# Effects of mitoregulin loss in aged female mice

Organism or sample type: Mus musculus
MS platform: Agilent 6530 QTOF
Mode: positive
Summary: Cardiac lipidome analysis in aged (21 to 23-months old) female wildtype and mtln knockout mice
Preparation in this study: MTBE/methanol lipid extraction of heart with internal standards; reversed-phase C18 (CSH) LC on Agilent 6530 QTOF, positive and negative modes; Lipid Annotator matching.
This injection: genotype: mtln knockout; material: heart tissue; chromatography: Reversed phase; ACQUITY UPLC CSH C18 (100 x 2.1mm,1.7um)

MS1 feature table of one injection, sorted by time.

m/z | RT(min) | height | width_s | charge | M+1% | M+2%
334.732 | 1.13 | 1.2e4 | 13 | - | - | -
186.057 | 1.13 | 6.9e3 | 14 | - | - | -
454.815 | 1.13 | 6.5e3 | 9 | 2 | 60 | -
386.281 | 1.13 | 5.4e3 | 6 | - | - | -
341.088 | 1.13 | 5.2e3 | 7 | - | - | -
323.724 | 1.13 | 3.7e3 | 15 | - | - | -
297.107 | 1.13 | 3.1e3 | 4 | - | - | -
499.334 | 1.13 | 3.1e3 | 6 | - | - | -
309.214 | 1.13 | 2.8e3 | 5 | - | - | -
308.879 | 1.13 | 2.7e3 | 6 | - | - | -
580.011 | 1.13 | 2.3e3 | 13 | - | - | -
491.289 | 1.14 | 2.2e4 | 6 | 2 | 78 | -
924.616 | 1.14 | 1.3e4 | 11 | 1 | 55 | -
364.190 | 1.14 | 1.3e4 | 6 | 1 | 22 | 36
447.789 | 1.14 | 7.6e3 | 22 | 2 | 67 | -
360.576 | 1.14 | 6.7e3 | 10 | 3 | 61 | -
376.761 | 1.14 | 6.3e3 | 20 | - | - | -
460.982 | 1.14 | 6.3e3 | 17 | - | - | -
314.202 | 1.14 | 6.0e3 | 9 | 2 | 43 | -
440.800 | 1.14 | 5.9e3 | 7 | - | - | -
334.981 | 1.14 | 5.6e3 | 15 | - | - | -
785.480 | 1.14 | 4.0e3 | 9 | 1 | 57 | -
616.334 | 1.14 | 3.8e3 | 9 | - | - | -
908.620 | 1.14 | 3.6e3 | 11 | 1 | 54 | -
546.673 | 1.14 | 2.9e3 | 28 | - | - | -
380.890 | 1.14 | 2.8e3 | 8 | 3 | 74 | -
734.428 | 1.14 | 2.5e3 | 10 | - | - | -
518.852 | 1.14 | 2.2e3 | 52 | - | - | -
558.368 | 1.14 | 2.1e3 | 7 | - | - | -
540.862 | 1.15 | 1.6e4 | 42 | 1 | 13 | -
981.569 | 1.15 | 5.5e3 | 9 | 1 | 68 | -
727.423 | 1.15 | 4.6e3 | 23 | 2 | 73 | -
642.849 | 1.15 | 2.6e3 | 9 | - | - | -
664.389 | 1.15 | 2.5e3 | 4 | - | - | -
454.321 | 1.15 | 2.2e3 | 15 | - | - | -
484.826 | 1.15 | 2.1e3 | 4 | - | - | -
570.827 | 1.16 | 2.7e4 | 13 | 2 | 62 | -
579.676 | 1.16 | 2.4e3 | 4 | - | - | -
650.289 | 1.17 | 2.6e4 | 8 | 1 | 44 | -
537.260 | 1.17 | 2.2e4 | 11 | 1 | 35 | 9
546.285 | 1.17 | 2.1e4 | 11 | - | - | -
547.287 | 1.19 | 1.8e4 | 11 | - | - | -
662.407 | 1.19 | 1.3e4 | 15 | 2 | 73 | -
668.299 | 1.19 | 7.1e3 | 9 | 1 | 49 | 45
441.940 | 1.19 | 4.9e3 | 9 | - | - | -
368.349 | 1.19 | 2.3e3 | 9 | - | - | -
362.229 | 1.19 | 2.2e3 | 8 | - | - | -
1140.642 | 1.20 | 8.8e3 | 12 | 1 | 66 | 25
528.293 | 1.20 | 3.3e3 | 6 | - | - | -
633.300 | 1.20 | 2.4e3 | 8 | - | - | -
277.103 | 1.21 | 7.8e3 | 6 | 1 | 20 | -
368.280 | 1.21 | 4.4e3 | 11 | - | - | -
576.291 | 1.21 | 3.2e3 | 13 | - | - | -
1079.710 | 1.22 | 5.7e3 | 33 | 1 | 59 | -
127.039 | 1.22 | 5.0e3 | 14 | - | - | -
530.344 | 1.22 | 4.2e3 | 13 | - | - | -
533.323 | 1.22 | 3.3e3 | 16 | - | - | -
486.288 | 1.22 | 3.0e3 | 11 | - | - | -
549.346 | 1.22 | 2.9e3 | 9 | - | - | -
1323.803 | 1.22 | 2.3e3 | 10 | 1 | 79 | -
135.080 | 1.23 | 2.2e4 | 16 | - | - | -
1334.891 | 1.23 | 5.3e3 | 22 | 1 | 80 | 37
372.290 | 1.23 | 3.5e3 | 10 | - | - | -
212.152 | 1.23 | 2.4e3 | 21 | - | - | -
269.111 | 1.23 | 2.0e3 | 6 | - | - | -
332.873 | 1.25 | 7.6e3 | 13 | 3 | 70 | -
388.250 | 1.25 | 2.1e3 | 12 | - | - | -
476.269 | 1.26 | 7.2e3 | 22 | 1 | 31 | -
835.425 | 1.26 | 4.3e3 | 16 | 1 | 56 | -
367.105 | 1.26 | 3.9e3 | 16 | - | - | -
419.227 | 1.26 | 3.5e3 | 14 | - | - | -
664.325 | 1.27 | 1.1e4 | 9 | 1 | 45 | 17
344.276 | 1.27 | 7.2e3 | 8 | - | - | -
797.993 | 1.27 | 7.2e3 | 19 | - | - | -
1309.788 | 1.27 | 5.8e3 | 10 | 1 | 77 | 37
279.123 | 1.27 | 5.8e3 | 12 | - | - | -
483.252 | 1.27 | 5.7e3 | 16 | - | - | -
374.260 | 1.27 | 4.8e3 | 13 | - | - | -
580.359 | 1.27 | 3.4e3 | 21 | - | - | -
377.265 | 1.27 | 1.9e3 | 9 | - | - | -
894.569 | 1.28 | 7.3e3 | 18 | 1 | 56 | 32
681.356 | 1.28 | 3.3e3 | 8 | 1 | 53 | -
147.065 | 1.28 | 2.3e3 | 14 | - | - | -
774.977 | 1.28 | 2.3e3 | 16 | - | - | -
819.504 | 1.28 | 2.3e3 | 18 | - | - | -
145.049 | 1.28 | 2.0e3 | 11 | - | - | -
475.290 | 1.29 | 3.7e3 | 12 | - | - | -
170.056 | 1.29 | 3.6e3 | 10 | - | - | -
398.999 | 1.29 | 2.6e3 | 22 | - | - | -
677.417 | 1.29 | 2.5e3 | 17 | - | - | -
797.506 | 1.30 | 1.6e4 | 18 | - | - | -
532.323 | 1.30 | 1.4e4 | 18 | - | - | -
288.290 | 1.30 | 8.9e3 | 17 | 1 | 22 | -
854.409 | 1.30 | 7.1e3 | 17 | - | - | -
136.084 | 1.30 | 2.3e3 | 16 | - | - | -
796.990 | 1.32 | 1.6e4 | 19 | - | - | -
448.283 | 1.32 | 4.7e3 | 16 | - | - | -
458.256 | 1.32 | 2.4e3 | 9 | - | - | -
775.477 | 1.32 | 2.3e3 | 16 | - | - | -
557.860 | 1.32 | 2.1e3 | 14 | - | - | -
